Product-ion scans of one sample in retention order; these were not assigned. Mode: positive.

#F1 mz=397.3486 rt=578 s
[177.0564, 6] | [199.1457, 7] | [203.1451, 6] | [217.1610, 10] | [219.2086, 15] | [221.2263, 10] | [230.1055, 6] | [231.1761, 7] | [247.2418, 10] | [261.2556, 14] | [263.2730, 10] | [275.2756, 12] | [289.2862, 8] | [338.3403, 8] | [345.3440, 11] | [347.3620, 9] | [395.3361, 100] | [397.3496, 58].

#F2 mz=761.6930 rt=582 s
[236.1473, 2] | [314.2480, 3] | [366.3707, 9] | [367.3779, 4] | [392.3884, 2] | [393.3212, 4] | [395.3330, 44] | [396.3257, 100] | [397.3466, 70] | [398.3491, 18] | [399.3607, 11] | [498.3730, 3] | [500.3925, 2].

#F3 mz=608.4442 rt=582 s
[183.1505, 14] | [193.1033, 28] | [205.1399, 14] | [207.1225, 22] | [232.1225, 14] | [233.1194, 15] | [235.1420, 14] | [257.1898, 63] | [258.1878, 14] | [291.2106, 19] | [292.2140, 17] | [366.3686, 14] | [493.3991, 15] | [538.4056, 18] | [548.3878, 17] | [605.4377, 23] | [606.4198, 23] | [608.4435, 100].

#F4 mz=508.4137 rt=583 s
[171.1215, 22] | [181.0999, 56] | [183.1177, 27] | [195.1148, 35] | [197.1327, 34] | [199.1507, 23] | [211.1572, 22] | [223.1468, 25] | [257.1909, 44] | [264.1763, 21] | [265.1950, 25] | [339.2881, 22] | [345.2428, 51] | [438.3669, 42] | [439.3708, 23] | [440.3731, 24] | [506.4607, 24] | [508.4173, 100].

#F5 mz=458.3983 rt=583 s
[175.0154, 67] | [177.1567, 14] | [197.1579, 16] | [202.1562, 15] | [242.0793, 14] | [267.2140, 18] | [283.2631, 22] | [294.1930, 24] | [341.1308, 14] | [367.3713, 16] | [377.3172, 100] | [378.3190, 44] | [388.3501, 29] | [404.3782, 16] | [455.3311, 17] | [456.3278, 20] | [456.4564, 34] | [458.3956, 51].

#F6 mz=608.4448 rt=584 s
[178.0786, 20] | [181.1010, 17] | [193.1020, 19] | [207.1151, 27] | [215.1438, 16] | [231.1230, 20] | [257.1877, 100] | [258.1961, 17] | [258.2239, 13] | [291.2074, 16] | [336.3199, 15] | [361.2632, 16] | [381.2784, 13] | [546.4164, 15] | [547.4366, 30] | [605.3937, 24] | [606.4123, 26] | [608.4425, 61].

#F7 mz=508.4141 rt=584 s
[169.0999, 22] | [181.0999, 71] | [183.1189, 44] | [185.1351, 22] | [187.1496, 21] | [195.1196, 31] | [197.1318, 75] | [199.1463, 37] | [207.1160, 31] | [257.1884, 100] | [284.2951, 23] | [293.2262, 25] | [338.2081, 24] | [345.2461, 33] | [364.3503, 27] | [434.4333, 21] | [438.3700, 61] | [508.4113, 85].

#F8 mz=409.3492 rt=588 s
[191.1801, 5] | [201.1318, 4] | [203.1454, 9] | [205.1948, 12] | [219.2106, 6] | [241.1969, 6] | [247.2424, 9] | [268.1678, 9] | [269.1772, 4] | [276.2783, 4] | [284.2912, 13] | [289.2926, 7] | [303.3064, 5] | [357.3559, 6] | [359.3647, 10] | [366.3717, 6] | [407.3361, 26] | [409.3466, 100].

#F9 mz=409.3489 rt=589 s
[188.1105, 10] | [203.1482, 11] | [203.1789, 7] | [205.1935, 9] | [213.1655, 8] | [219.2098, 14] | [221.2258, 8] | [233.2278, 7] | [241.1962, 22] | [247.2399, 20] | [284.2942, 17] | [285.2951, 8] | [310.2494, 8] | [350.2825, 7] | [359.3691, 22] | [366.3096, 8] | [406.3113, 37] | [407.3157, 100].

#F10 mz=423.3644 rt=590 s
[191.1805, 6] | [203.1091, 5] | [217.1924, 4] | [219.2128, 4] | [231.1755, 7] | [233.2254, 8] | [235.2382, 4] | [247.2449, 5] | [255.2118, 4] | [261.2554, 5] | [284.2950, 7] | [366.3761, 6] | [371.3614, 6] | [372.3683, 4] | [373.3824, 7] | [420.3391, 4] | [421.3479, 86] | [423.3648, 100].

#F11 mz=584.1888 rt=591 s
[185.1005, 7] | [245.1104, 30] | [246.1140, 4] | [250.2144, 4] | [282.1890, 21] | [283.1950, 3] | [284.1814, 3] | [307.1293, 5] | [335.1245, 42] | [336.1306, 10] | [337.1168, 4] | [417.2022, 100] | [418.2050, 28] | [419.2015, 14] | [420.2038, 2] | [582.3080, 4].

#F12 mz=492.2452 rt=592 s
[182.1562, 5] | [208.1705, 8] | [210.1856, 7] | [238.2161, 4] | [245.2264, 6] | [263.2353, 7] | [264.2342, 4] | [266.2491, 5] | [280.2621, 7] | [281.2661, 4] | [282.2759, 5] | [362.3427, 100] | [363.3461, 35] | [364.3564, 29] | [365.3584, 8] | [380.3913, 4] | [395.3362, 4] | [490.3682, 4].

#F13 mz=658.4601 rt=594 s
[193.1015, 74] | [193.1226, 42] | [207.1207, 64] | [239.1790, 44] | [257.1859, 74] | [264.2664, 29] | [281.1882, 28] | [282.2790, 100] | [291.2133, 51] | [362.3403, 55] | [638.6078, 33] | [639.6086, 34] | [655.4338, 29] | [655.4957, 45] | [655.5275, 30] | [656.4250, 35] | [656.4855, 38] | [658.4527, 61].

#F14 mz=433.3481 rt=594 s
[191.1770, 6] | [196.1157, 4] | [203.1777, 4] | [224.1514, 13] | [225.1678, 4] | [229.1947, 4] | [233.2238, 4] | [245.2262, 7] | [265.1953, 9] | [267.2055, 9] | [273.2585, 4] | [285.2574, 4] | [383.3627, 19] | [418.2517, 4] | [430.4005, 4] | [431.3315, 25] | [431.4413, 4] | [433.3488, 100].

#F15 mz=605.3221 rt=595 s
[170.9715, 90] | [178.0915, 19] | [181.0440, 100] | [183.0385, 22] | [185.1246, 19] | [194.9293, 22] | [213.0160, 66] | [214.0166, 15] | [257.2236, 17] | [259.2396, 16] | [263.2366, 14] | [277.1799, 13] | [308.2889, 15] | [309.2993, 31] | [318.2179, 13] | [562.5049, 18] | [602.4554, 18] | [603.4252, 36].

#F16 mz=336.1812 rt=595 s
[167.9930, 10] | [168.9977, 2] | [169.9876, 4] | [254.2511, 2] | [256.2630, 100] | [257.2693, 7] | [334.2444, 5].

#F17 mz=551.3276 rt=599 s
[327.0799, 27] | [328.0793, 12] | [338.3384, 8] | [339.3531, 7] | [383.1400, 100] | [384.1432, 26] | [385.1389, 6] | [387.2895, 7] | [437.3748, 6] | [439.2007, 90] | [440.2027, 25] | [441.2051, 8] | [492.2923, 6] | [495.2657, 10] | [548.3502, 46] | [549.3486, 25] | [549.4454, 6] | [549.4855, 6].

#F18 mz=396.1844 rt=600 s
[165.9777, 2] | [166.9839, 5] | [199.9661, 100] | [200.9687, 8] | [201.9613, 10] | [312.3254, 5] | [323.2599, 5] | [393.3875, 3] | [394.3462, 68] | [394.3999, 2].

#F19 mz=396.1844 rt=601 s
[165.9762, 3] | [166.9846, 2] | [199.9657, 100] | [200.9667, 6] | [201.9635, 7] | [268.1809, 4] | [269.1852, 3] | [270.1885, 2] | [311.3134, 2] | [312.3261, 14] | [313.3323, 4] | [393.3154, 3] | [394.3449, 32].

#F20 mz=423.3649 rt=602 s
[167.9953, 4] | [179.1823, 4] | [205.1941, 6] | [219.2165, 7] | [231.1783, 5] | [233.2261, 6] | [247.2413, 6] | [249.2570, 4] | [253.1985, 5] | [255.2158, 6] | [259.2045, 3] | [287.2734, 4] | [303.3095, 4] | [371.3653, 8] | [373.3802, 11] | [374.3880, 6] | [421.3493, 40] | [423.3657, 100].

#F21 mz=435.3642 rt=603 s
[191.1763, 5] | [205.1947, 8] | [206.1965, 4] | [219.2121, 5] | [221.2228, 4] | [233.2272, 7] | [235.2404, 4] | [245.2271, 5] | [261.2581, 4] | [283.2651, 4] | [328.2635, 5] | [352.2658, 7] | [383.3628, 6] | [384.3651, 4] | [385.3797, 8] | [433.3473, 53] | [433.4448, 5] | [435.3616, 100].

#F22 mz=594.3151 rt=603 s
[173.1326, 2] | [280.2684, 1] | [294.2780, 1] | [308.2911, 1] | [309.3302, 1] | [310.3094, 2] | [312.2878, 1] | [349.1399, 2] | [360.1696, 2] | [361.3404, 1] | [364.3524, 1] | [373.1724, 1] | [391.3196, 1] | [431.2194, 5] | [560.3405, 1] | [592.3040, 5] | [592.3765, 11] | [594.3152, 100].

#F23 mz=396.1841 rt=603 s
[165.9783, 4] | [166.9853, 7] | [199.9656, 100] | [200.9662, 8] | [201.9615, 13] | [312.3253, 8] | [313.3320, 2] | [394.3457, 12].

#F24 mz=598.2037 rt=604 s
[173.1313, 30] | [185.1298, 7] | [213.1650, 6] | [231.0940, 5] | [245.1111, 31] | [247.1254, 5] | [255.2107, 13] | [296.2021, 19] | [349.1399, 37] | [350.1373, 9] | [431.2170, 100] | [432.2177, 30] | [433.2212, 17] | [594.3090, 7] | [595.3192, 76] | [596.3276, 98] | [596.4390, 5] | [596.4965, 5].

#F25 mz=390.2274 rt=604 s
[167.9930, 27] | [191.1741, 11] | [219.2061, 12] | [220.1137, 10] | [222.0408, 79] | [223.0409, 29] | [223.2063, 12] | [224.0380, 12] | [240.2313, 15] | [265.2511, 10] | [268.2664, 13] | [279.2170, 14] | [299.0269, 12] | [308.2966, 100] | [310.3075, 40] | [388.2349, 14] | [388.3625, 14] | [388.3907, 11].

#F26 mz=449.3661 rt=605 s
[167.9897, 5] | [198.9550, 6] | [217.1924, 7] | [225.1618, 5] | [231.2108, 4] | [232.2193, 4] | [246.1864, 8] | [247.2422, 6] | [256.2635, 4] | [280.2164, 5] | [281.2316, 4] | [337.2325, 10] | [397.3808, 9] | [398.3831, 5] | [446.3495, 10] | [446.4587, 13] | [447.3026, 6] | [447.3644, 100].

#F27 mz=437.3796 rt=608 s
[167.9955, 15] | [169.0016, 8] | [169.9912, 10] | [191.1793, 5] | [219.2084, 6] | [231.2085, 5] | [246.1847, 18] | [247.1900, 9] | [273.2622, 6] | [328.2663, 10] | [329.2686, 16] | [330.2655, 5] | [385.3808, 7] | [386.3864, 5] | [387.4046, 10] | [434.3418, 30] | [435.3648, 82] | [437.3807, 100].

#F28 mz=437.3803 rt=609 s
[167.9934, 23] | [168.9973, 6] | [169.9923, 7] | [177.1617, 7] | [246.1822, 9] | [261.2545, 9] | [275.2705, 9] | [317.3178, 6] | [328.2634, 6] | [329.2728, 12] | [329.3195, 6] | [330.2676, 8] | [385.3847, 12] | [387.3984, 9] | [434.3467, 13] | [435.2515, 6] | [435.3624, 83] | [437.3786, 100].

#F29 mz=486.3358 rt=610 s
[220.1208, 2] | [247.2403, 2] | [252.2302, 5] | [282.2824, 4] | [284.2943, 21] | [312.1923, 2] | [364.3574, 26] | [365.3640, 3] | [369.2593, 2] | [402.2607, 2] | [420.4192, 11] | [429.2659, 3] | [430.2743, 10] | [431.2857, 4] | [432.2763, 2] | [471.3155, 3] | [483.3650, 2] | [486.3365, 100].

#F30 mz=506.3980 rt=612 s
[167.9977, 2] | [178.1643, 2] | [188.1451, 2] | [247.1954, 2] | [309.2549, 2] | [312.3256, 3] | [313.3371, 2] | [340.0728, 2] | [341.2778, 2] | [364.3529, 2] | [364.3688, 2] | [394.4064, 2] | [396.1519, 3] | [413.3803, 2] | [424.3197, 11] | [425.3333, 3] | [504.4476, 4] | [506.3978, 100].

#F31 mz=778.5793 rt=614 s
[184.0734, 43] | [185.0774, 3] | [355.0711, 1] | [362.3387, 1] | [368.3738, 1] | [394.4017, 1] | [498.3835, 1] | [608.2629, 3] | [717.5274, 1] | [758.6058, 1] | [774.6066, 1] | [775.5557, 2] | [776.5578, 2] | [776.6390, 1] | [778.5798, 100].

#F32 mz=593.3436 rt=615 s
[167.9952, 10] | [219.1739, 5] | [231.1720, 8] | [232.1782, 5] | [241.1992, 3] | [296.2974, 3] | [308.2929, 4] | [309.2809, 7] | [310.3147, 5] | [362.3444, 4] | [430.2213, 7] | [504.2971, 100] | [505.3001, 25] | [506.2935, 11] | [590.4085, 4] | [590.4843, 3] | [591.4066, 4] | [593.3387, 3].

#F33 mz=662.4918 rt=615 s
[181.1042, 37] | [183.1189, 57] | [193.1562, 35] | [207.1133, 45] | [211.1456, 64] | [215.0453, 38] | [225.2009, 36] | [257.2341, 52] | [308.2882, 57] | [309.2929, 36] | [310.3136, 61] | [406.3098, 49] | [449.3095, 41] | [601.4829, 100] | [603.4962, 52] | [659.5107, 44] | [659.5664, 44] | [660.5170, 48].

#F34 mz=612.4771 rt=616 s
[181.1018, 20] | [197.1346, 20] | [245.2370, 19] | [308.2898, 15] | [310.2222, 22] | [310.3080, 13] | [316.1685, 13] | [363.1479, 13] | [445.2279, 53] | [446.2359, 17] | [448.3801, 15] | [542.4526, 24] | [609.3293, 14] | [609.4297, 16] | [610.3478, 100] | [610.4258, 58] | [610.5040, 17] | [612.4774, 61].

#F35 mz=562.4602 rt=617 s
[181.1014, 27] | [182.1524, 19] | [185.1293, 30] | [187.1517, 21] | [201.0308, 100] | [202.0382, 18] | [203.1808, 21] | [209.1274, 23] | [308.2990, 42] | [310.3141, 41] | [327.0808, 20] | [397.2801, 20] | [446.4422, 27] | [492.4212, 21] | [542.3556, 20] | [542.4970, 24] | [559.5148, 19] | [562.4530, 48].

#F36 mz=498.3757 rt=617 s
[175.0154, 22] | [176.0197, 9] | [207.1175, 100] | [208.1208, 32] | [225.0986, 7] | [254.2440, 7] | [270.2206, 6] | [330.1871, 9] | [331.2401, 6] | [390.3732, 7] | [417.1873, 7] | [424.3191, 7] | [483.3661, 13] | [486.4019, 7] | [495.3613, 12] | [496.3526, 44] | [496.4211, 8] | [498.3697, 10].

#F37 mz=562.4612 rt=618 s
[195.1172, 18] | [197.1326, 25] | [201.0313, 100] | [226.1558, 14] | [254.1790, 15] | [274.0149, 15] | [279.0754, 17] | [308.2991, 20] | [309.3016, 30] | [484.2621, 15] | [492.4040, 14] | [501.3861, 22] | [505.4080, 16] | [513.3638, 17] | [560.2748, 16] | [560.4091, 18] | [560.4658, 20] | [562.4624, 69].

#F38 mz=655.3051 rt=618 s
[191.1410, 28] | [245.2245, 61] | [264.2426, 19] | [293.1937, 44] | [335.2456, 21] | [339.2915, 26] | [346.2565, 36] | [386.2448, 23] | [414.2433, 100] | [415.2567, 31] | [488.3123, 23] | [527.2518, 27] | [528.2545, 20] | [652.4644, 44] | [653.4474, 22] | [653.4823, 27] | [653.5504, 19] | [653.6710, 22].

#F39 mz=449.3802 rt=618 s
[167.9958, 9] | [191.0861, 6] | [191.1783, 6] | [205.2003, 7] | [217.1949, 5] | [231.2109, 6] | [233.2280, 6] | [243.2050, 4] | [245.2244, 4] | [247.2404, 5] | [261.2631, 7] | [287.2777, 4] | [301.2892, 4] | [397.3796, 7] | [398.3828, 5] | [399.3955, 10] | [447.3640, 40] | [449.3802, 100].

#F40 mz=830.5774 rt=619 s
[295.1151, 5] | [306.1716, 2] | [334.1616, 11] | [335.1728, 4] | [349.2353, 2] | [352.1822, 2] | [353.1764, 4] | [354.1814, 2] | [372.2730, 3] | [394.4024, 3] | [463.3940, 2] | [718.4531, 3] | [770.5543, 8] | [771.5517, 8] | [827.6018, 3] | [828.5557, 8] | [828.9163, 2] | [830.5737, 100].

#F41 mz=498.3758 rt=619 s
[187.1493, 6] | [189.1631, 6] | [202.0676, 6] | [207.1169, 100] | [208.1178, 19] | [241.1032, 5] | [251.1729, 5] | [261.1580, 5] | [285.2553, 6] | [332.2039, 5] | [332.2519, 9] | [374.3712, 5] | [390.3720, 6] | [412.3586, 6] | [495.3660, 8] | [496.3503, 8] | [496.4138, 7] | [496.4496, 8].

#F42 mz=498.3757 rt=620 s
[175.0171, 6] | [183.0732, 4] | [201.1595, 5] | [207.1174, 100] | [208.1205, 23] | [223.1132, 12] | [241.1014, 12] | [261.1337, 4] | [261.1713, 5] | [329.2920, 5] | [332.2443, 7] | [335.2720, 6] | [409.4289, 7] | [457.2699, 6] | [495.3678, 7] | [496.2936, 4] | [496.3556, 10] | [496.4717, 8].

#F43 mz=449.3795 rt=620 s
[167.9921, 11] | [177.1613, 6] | [201.1652, 6] | [203.1798, 6] | [217.1921, 8] | [221.2274, 8] | [249.2555, 5] | [259.2444, 5] | [261.2569, 5] | [275.2720, 5] | [283.2359, 6] | [353.2425, 5] | [397.3809, 9] | [399.3972, 12] | [401.4166, 7] | [447.2881, 6] | [447.3644, 39] | [449.3784, 100].

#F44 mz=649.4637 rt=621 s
[191.1784, 2] | [195.0661, 6] | [213.0773, 18] | [214.0811, 4] | [233.1151, 2] | [305.1715, 4] | [417.2054, 3] | [423.1975, 3] | [477.3189, 11] | [478.3203, 3] | [535.3229, 17] | [536.3327, 4] | [537.3384, 20] | [538.3401, 6] | [589.4409, 26] | [590.4464, 5] | [647.4482, 35] | [649.4644, 100].

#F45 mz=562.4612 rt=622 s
[179.0797, 19] | [181.1020, 29] | [197.1308, 31] | [209.1301, 16] | [211.1436, 28] | [223.1477, 23] | [282.2742, 24] | [308.2954, 39] | [310.3066, 31] | [393.3219, 17] | [395.3542, 16] | [463.3980, 21] | [492.4279, 40] | [493.4156, 20] | [504.4072, 21] | [560.3695, 17] | [560.4891, 21] | [562.4584, 100].

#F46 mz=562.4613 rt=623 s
[186.1389, 28] | [207.1163, 42] | [243.2128, 25] | [254.1933, 31] | [282.2772, 26] | [295.2404, 29] | [308.2934, 53] | [309.3021, 31] | [310.3087, 47] | [321.2617, 25] | [327.0788, 25] | [377.1799, 29] | [449.3756, 27] | [492.4220, 86] | [493.4209, 30] | [559.3995, 29] | [560.5055, 27] | [562.4590, 100].

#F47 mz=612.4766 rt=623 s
[173.1264, 14] | [181.1056, 17] | [197.1328, 15] | [209.1293, 18] | [211.1452, 18] | [215.1430, 15] | [231.2021, 13] | [233.2268, 14] | [235.1480, 20] | [257.1914, 31] | [329.2133, 16] | [471.3317, 16] | [542.4380, 43] | [609.3301, 18] | [609.4343, 37] | [610.4329, 50] | [610.5498, 16] | [612.4765, 100].

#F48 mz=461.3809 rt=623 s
[169.9919, 5] | [178.0810, 5] | [197.1426, 5] | [217.1069, 6] | [219.2039, 5] | [224.1468, 7] | [227.1804, 5] | [252.1756, 7] | [255.2229, 4] | [295.2317, 7] | [344.3545, 4] | [411.3965, 6] | [412.4056, 4] | [413.4138, 7] | [458.4310, 4] | [459.3623, 18] | [459.4488, 6] | [461.3795, 100].

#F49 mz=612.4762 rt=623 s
[165.0759, 13] | [173.1392, 12] | [195.1171, 21] | [197.1304, 15] | [209.1573, 12] | [245.2239, 13] | [282.2773, 13] | [308.2918, 29] | [364.3540, 14] | [542.4384, 35] | [543.4391, 20] | [555.4360, 14] | [595.4839, 12] | [609.4255, 43] | [609.4761, 14] | [610.4296, 23] | [610.5131, 15] | [612.4775, 100].

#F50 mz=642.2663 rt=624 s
[184.1683, 2] | [193.0542, 4] | [194.0504, 2] | [211.0604, 21] | [213.0735, 12] | [215.0471, 2] | [247.0707, 4] | [280.2634, 3] | [281.2652, 2] | [308.2943, 100] | [309.2967, 24] | [332.9669, 2] | [384.3227, 2] | [453.2212, 2] | [475.2798, 24] | [476.2808, 9] | [639.4794, 2] | [640.4990, 3].

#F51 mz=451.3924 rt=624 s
[189.1604, 4] | [191.1750, 9] | [199.1513, 5] | [202.1654, 5] | [203.1813, 6] | [233.2236, 11] | [249.2593, 6] | [261.2590, 8] | [263.2770, 7] | [291.2082, 7] | [311.2969, 5] | [345.3537, 14] | [359.3702, 7] | [393.3239, 5] | [401.4185, 10] | [448.3690, 8] | [449.3778, 71] | [451.3928, 100].

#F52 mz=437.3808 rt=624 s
[167.9938, 8] | [169.9981, 6] | [191.1767, 6] | [193.1942, 8] | [199.1466, 6] | [217.1536, 7] | [219.2090, 11] | [231.1740, 6] | [233.2294, 10] | [303.3114, 6] | [383.3647, 5] | [385.3861, 7] | [387.3993, 11] | [388.3990, 7] | [389.4114, 7] | [435.2694, 7] | [435.3589, 35] | [437.3803, 100].

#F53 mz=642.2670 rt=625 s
[191.0127, 7] | [193.0497, 12] | [211.0591, 51] | [212.1969, 5] | [213.0774, 28] | [215.0454, 4] | [259.2384, 5] | [308.2943, 100] | [309.2973, 25] | [332.9628, 5] | [362.3425, 5] | [454.2139, 6] | [473.2196, 6] | [475.2852, 21] | [476.2761, 9] | [477.2817, 5] | [579.3555, 5] | [640.5063, 5].

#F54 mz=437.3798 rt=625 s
[181.1115, 6] | [189.1690, 14] | [195.1223, 7] | [203.1810, 8] | [217.1677, 10] | [227.1856, 6] | [235.2405, 11] | [245.1921, 8] | [247.2472, 7] | [283.2612, 8] | [317.3313, 10] | [323.2367, 6] | [331.3321, 7] | [386.3858, 8] | [387.4004, 23] | [422.3842, 10] | [435.3619, 30] | [437.3798, 100].

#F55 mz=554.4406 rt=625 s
[175.0225, 23] | [209.1605, 88] | [214.1254, 22] | [223.0619, 28] | [252.2803, 20] | [290.1779, 21] | [291.2392, 75] | [305.1049, 43] | [310.3068, 100] | [311.3193, 21] | [355.0615, 24] | [356.0833, 23] | [387.2947, 59] | [389.2988, 40] | [390.3113, 26] | [390.3647, 22] | [406.3065, 53] | [552.4424, 24].

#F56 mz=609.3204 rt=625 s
[197.1281, 5] | [213.1581, 7] | [245.2266, 28] | [246.2294, 6] | [263.2350, 46] | [264.2366, 13] | [279.2156, 6] | [308.2966, 34] | [309.2988, 7] | [364.3529, 5] | [378.3340, 5] | [442.3329, 100] | [443.3390, 20] | [444.3390, 9] | [606.4401, 10] | [606.5045, 5] | [607.4181, 6] | [607.4555, 7].

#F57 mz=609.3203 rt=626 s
[193.1555, 5] | [199.1505, 4] | [213.1797, 5] | [221.2282, 5] | [245.2266, 44] | [246.2297, 4] | [263.2369, 41] | [264.2398, 9] | [280.2189, 4] | [295.2084, 6] | [308.2950, 16] | [309.2952, 5] | [310.3105, 7] | [442.1324, 8] | [442.3362, 100] | [443.3385, 32] | [444.3400, 5] | [542.4372, 5].

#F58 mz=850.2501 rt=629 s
[223.0593, 8] | [281.0532, 12] | [285.0084, 11] | [297.0772, 15] | [299.0618, 44] | [300.0667, 8] | [341.0148, 13] | [355.0684, 100] | [356.0689, 33] | [357.0680, 20] | [359.0269, 30] | [371.1002, 33] | [372.1051, 8] | [429.0890, 27] | [430.0942, 9] | [807.9966, 11] | [847.6330, 8] | [848.5657, 8].

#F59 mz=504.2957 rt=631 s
[167.9935, 100] | [168.9964, 16] | [169.9909, 25] | [175.1509, 5] | [179.1797, 6] | [193.1567, 5] | [221.2289, 6] | [245.2263, 26] | [246.2289, 10] | [255.2073, 5] | [263.2350, 14] | [264.2516, 6] | [284.2922, 12] | [298.3134, 5] | [414.3777, 5] | [501.4088, 8] | [502.4036, 6] | [502.4518, 6].

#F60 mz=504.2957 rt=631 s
[167.9936, 100] | [168.9964, 16] | [169.9902, 15] | [175.1566, 6] | [189.1649, 7] | [219.2122, 4] | [239.1785, 3] | [245.2281, 17] | [246.2309, 8] | [263.1153, 3] | [263.2343, 10] | [299.3109, 3] | [334.2763, 3] | [337.2528, 5] | [394.4308, 3] | [501.4144, 6] | [502.4059, 8] | [502.4495, 4].

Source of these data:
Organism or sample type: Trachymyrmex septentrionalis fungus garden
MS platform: maXis
Study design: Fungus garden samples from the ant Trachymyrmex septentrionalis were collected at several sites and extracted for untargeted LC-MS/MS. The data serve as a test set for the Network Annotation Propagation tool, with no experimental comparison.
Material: fungus garden
Extract: dichloromethane/methanol
Method: C18 reversed phase, ESI, maXis Q-TOF
Data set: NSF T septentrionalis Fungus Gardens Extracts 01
